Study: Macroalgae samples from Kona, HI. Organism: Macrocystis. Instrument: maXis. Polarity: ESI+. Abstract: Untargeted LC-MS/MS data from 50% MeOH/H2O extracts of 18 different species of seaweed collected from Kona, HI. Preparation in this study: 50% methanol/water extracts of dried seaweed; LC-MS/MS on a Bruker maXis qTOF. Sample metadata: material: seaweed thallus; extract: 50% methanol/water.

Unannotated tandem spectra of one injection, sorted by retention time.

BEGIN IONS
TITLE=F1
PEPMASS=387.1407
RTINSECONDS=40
143.0190 4
157.0349 6
175.0450 6
205.0670 100
206.0676 8
223.0659 27
224.0662 5
241.0761 10
265.0764 13
279.0913 11
END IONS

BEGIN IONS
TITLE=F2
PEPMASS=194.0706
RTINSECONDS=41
101.0084 100
113.0084 59
119.0186 89
131.0188 47
133.0336 64
139.0235 51
143.0190 72
157.0350 100
161.0274 44
175.0441 40
END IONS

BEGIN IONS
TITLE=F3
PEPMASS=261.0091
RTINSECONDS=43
117.0399 16
127.0227 20
145.0348 22
153.0074 17
154.9664 26
162.9928 40
172.9782 31
190.9887 100
191.9899 16
218.9825 32
END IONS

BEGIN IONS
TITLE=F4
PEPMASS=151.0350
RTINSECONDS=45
82.0145 42
86.9928 100
87.9939 19
100.0238 31
105.0027 72
110.0084 45
123.0133 27
128.0188 88
129.0203 16
146.0291 26
END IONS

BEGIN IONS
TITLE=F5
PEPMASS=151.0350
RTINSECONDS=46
82.0142 35
86.9928 100
87.9937 15
100.0251 19
105.0035 80
110.0084 44
118.0346 16
123.0136 24
128.0188 71
146.0303 26
END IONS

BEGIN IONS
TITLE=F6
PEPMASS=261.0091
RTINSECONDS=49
126.9711 14
127.0235 16
144.9842 14
145.0336 14
154.9675 35
162.9946 42
172.9773 39
190.9884 100
191.9889 18
218.9840 22
END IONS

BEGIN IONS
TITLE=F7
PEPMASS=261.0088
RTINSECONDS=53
99.0289 44
117.0396 53
119.0193 45
127.0235 50
135.0497 43
145.0340 100
161.0289 49
163.0449 43
171.0133 59
189.0235 48
END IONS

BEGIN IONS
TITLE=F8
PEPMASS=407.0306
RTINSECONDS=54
127.0238 50
145.0340 100
163.0443 50
171.0132 28
185.0650 45
189.0241 35
195.0497 41
211.0449 27
213.0602 65
239.0392 34
END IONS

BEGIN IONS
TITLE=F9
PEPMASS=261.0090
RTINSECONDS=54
117.0394 60
119.0186 46
127.0238 68
135.0506 48
145.0346 100
153.0027 44
161.0289 53
163.0447 54
171.0138 47
189.0241 58
END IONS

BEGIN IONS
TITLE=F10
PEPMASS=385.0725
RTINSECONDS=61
189.0357 20
207.0242 34
213.0330 17
225.0339 59
235.0184 22
243.0445 63
253.0300 38
271.0413 100
272.0417 24
273.0399 17
END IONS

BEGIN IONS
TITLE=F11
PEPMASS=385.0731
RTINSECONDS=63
136.0723 22
189.0366 19
207.0226 25
213.0320 26
225.0331 61
235.0215 28
243.0451 49
253.0303 48
271.0399 100
273.0384 25
END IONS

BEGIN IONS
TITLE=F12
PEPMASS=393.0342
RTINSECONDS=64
156.9808 86
174.9914 100
185.0297 7
193.0016 83
211.0119 14
231.0335 8
249.0437 7
272.0967 8
275.0078 22
293.0177 14
END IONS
